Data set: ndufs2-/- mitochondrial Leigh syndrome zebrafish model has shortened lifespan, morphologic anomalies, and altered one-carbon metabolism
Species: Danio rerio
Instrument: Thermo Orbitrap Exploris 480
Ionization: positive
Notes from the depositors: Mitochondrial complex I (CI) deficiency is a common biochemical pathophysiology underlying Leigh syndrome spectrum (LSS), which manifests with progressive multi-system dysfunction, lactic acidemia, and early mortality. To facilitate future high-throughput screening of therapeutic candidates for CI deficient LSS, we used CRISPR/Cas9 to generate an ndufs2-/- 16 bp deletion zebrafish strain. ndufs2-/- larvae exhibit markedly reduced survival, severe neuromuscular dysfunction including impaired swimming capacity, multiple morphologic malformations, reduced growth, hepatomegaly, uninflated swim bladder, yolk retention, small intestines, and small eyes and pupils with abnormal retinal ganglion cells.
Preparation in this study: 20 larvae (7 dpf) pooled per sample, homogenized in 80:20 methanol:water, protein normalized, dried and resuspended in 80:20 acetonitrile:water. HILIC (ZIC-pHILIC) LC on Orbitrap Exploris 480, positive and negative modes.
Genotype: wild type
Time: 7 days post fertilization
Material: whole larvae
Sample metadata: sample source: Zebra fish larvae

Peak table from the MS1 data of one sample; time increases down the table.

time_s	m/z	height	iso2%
314	128.954	9.4e4	-
314	488.103	9.2e4	-
314	266.054	8.9e4	-
316	219.134	1.1e6	-
316	320.182	2.1e5	-
316	318.192	1.0e5	-
316	274.034	8.8e4	-
316	727.357	8.7e4	-
316	251.107	8.6e4	-
316	250.080	8.4e4	-
316	1049.521	7.3e4	-
317	126.066	1.5e6	-
317	112.051	4.4e5	-
317	280.042	3.7e5	-
317	644.435	1.8e5	-
317	317.998	1.4e5	-
317	302.024	1.0e5	-
317	246.134	1.0e5	-
317	400.072	8.6e4	-
319	202.155	1.3e6	-
319	214.065	3.2e5	-
319	236.081	2.5e5	-
319	367.095	2.0e5	-
319	361.209	1.7e5	-
319	280.130	1.2e5	-
319	1123.548	8.9e4	-
319	741.391	8.3e4	-
319	262.979	7.7e4	-
320	176.140	1.2e6	-
320	286.149	7.7e5	-
320	223.108	3.6e5	-
320	260.161	3.3e5	-
320	129.103	3.1e5	-
320	354.105	1.4e5	-
320	152.071	1.3e5	-
322	202.071	1.7e5	-
322	144.928	1.6e5	-
322	146.165	1.4e5	-
322	220.130	1.2e5	-
322	164.092	9.7e4	-
322	340.199	7.3e4	-
323	500.357	9.5e5	-
323	218.150	5.9e5	-
323	331.198	2.5e5	-
323	221.096	1.7e5	-
323	200.997	9.1e4	-
323	361.046	8.8e4	-
324	156.042	8.0e5	-
324	215.139	5.5e5	-
324	373.282	3.3e5	-
324	185.059	2.4e5	-
324	151.144	1.8e5	-
324	401.288	1.4e5	-
324	247.004	1.3e5	-
324	299.101	8.0e4	-
326	150.078	1.5e6	-
326	104.992	4.6e5	-
326	283.127	1.7e5	-
326	160.902	1.7e5	-
326	184.057	1.4e5	-
326	728.395	1.1e5	-
326	378.072	9.2e4	-
326	120.967	8.2e4	-
326	180.979	8.2e4	-
326	270.059	7.8e4	-
327	212.103	1.1e6	-
327	210.051	3.8e5	-
327	387.272	3.8e5	-
327	246.145	3.1e5	-
327	226.025	2.3e5	-
327	1072.591	1.3e5	-
327	571.267	1.2e5	-
327	891.458	7.9e4	-
327	289.104	7.9e4	-
327	565.804	7.5e4	-
329	307.045	4.1e5	-
329	177.135	1.9e5	-
329	402.236	1.6e5	-
330	149.060	2.8e5	-
330	226.105	1.9e5	-
330	107.049	1.5e5	-
330	494.298	1.2e5	-
330	535.255	1.1e5	-
330	618.362	1.1e5	-
330	207.113	1.1e5	-
330	336.659	9.3e4	-
332	179.005	1.2e6	-
332	262.165	9.4e5	-
332	103.054	4.6e5	-
332	199.002	3.1e5	-
332	640.327	3.1e5	-
332	131.049	2.2e5	-
332	740.406	1.8e5	-
332	294.214	1.6e5	-
332	190.087	1.5e5	-
332	772.275	1.2e5	-
332	114.092	9.6e4	-
332	96.045	7.6e4	-
333	189.124	7.8e5	-
333	291.071	6.2e5	-
333	214.091	1.5e5	-
333	408.150	1.2e5	-
333	551.294	7.6e4	-
334	269.089	1.1e6	-
334	451.219	4.5e5	-
334	287.208	2.7e5	-
334	710.863	1.8e5	-
334	458.309	1.6e5	-
334	235.160	1.5e5	-
334	873.945	1.4e5	-
334	107.967	1.3e5	-
334	544.182	1.0e5	-
334	254.089	8.4e4	-
336	200.077	5.5e5	-
336	376.143	4.3e5	-
336	347.193	2.7e5	-
336	226.776	2.5e5	-
336	740.908	1.4e5	-
336	507.280	1.2e5	-
336	661.261	1.1e5	-
336	213.100	9.9e4	-
336	838.959	7.8e4	-
337	88.076	1.1e6	-
337	352.245	8.2e5	-
337	329.183	4.9e5	-
337	226.105	4.7e5	-
337	491.306	4.4e5	-
337	216.055	3.7e5	-
337	475.178	3.0e5	-
337	459.204	2.9e5	-
337	320.131	2.8e5	-
337	241.104	2.6e5	-
337	391.238	2.5e5	-
337	342.125	2.5e5	-
337	152.057	2.3e5	-
337	317.156	1.9e5	-
337	437.210	1.9e5	-
337	576.283	1.8e5	-
337	351.157	1.5e5	-
337	282.080	1.5e5	-
337	222.072	1.5e5	-
337	626.330	1.4e5	-
337	374.228	1.4e5	-
337	358.099	1.4e5	-
337	242.079	1.4e5	-
337	329.175	1.4e5	-
337	529.372	1.2e5	-
337	317.183	1.2e5	-
337	170.097	9.2e4	-
337	350.229	8.2e4	-
337	157.039	8.1e4	-
337	144.982	7.5e4	-
339	204.127	4.1e5	-
339	236.163	3.7e5	-
339	176.142	3.1e5	-
339	702.381	2.1e5	-
339	336.109	1.8e5	-
339	85.029	1.8e5	-
339	711.365	1.7e5	-
339	218.088	1.6e5	-
339	449.253	1.6e5	-
339	204.129	1.5e5	-
339	258.145	1.4e5	-
339	177.146	1.1e5	-
339	640.829	1.1e5	-
339	184.097	1.1e5	-
339	259.114	1.1e5	-
340	718.861	2.3e5	-
340	1172.630	1.5e5	-
340	758.223	1.4e5	-
340	133.099	1.2e5	-
340	276.156	1.0e5	-
340	255.120	8.4e4	-
340	252.171	7.6e4	-
342	1171.126	4.0e5	-
342	202.108	2.6e5	-
342	315.076	2.4e5	-
342	204.120	2.0e5	-
342	643.367	1.9e5	-
342	448.241	1.8e5	-
343	233.150	8.2e5	-
343	264.082	2.2e5	-
343	242.100	2.0e5	-
343	237.091	1.7e5	-
343	263.197	1.7e5	-
343	118.099	1.5e5	-
343	1094.255	1.3e5	-
343	894.113	8.8e4	-
343	488.320	7.9e4	-
343	353.032	7.4e4	-
344	951.499	2.6e5	-
344	171.077	2.4e5	-
344	280.056	8.5e4	-
344	527.284	7.6e4	-
346	234.078	3.4e5	-
346	359.266	2.8e5	-
346	200.049	2.4e5	-
346	118.123	2.3e5	-
346	1172.129	2.2e5	-
346	719.363	1.8e5	-
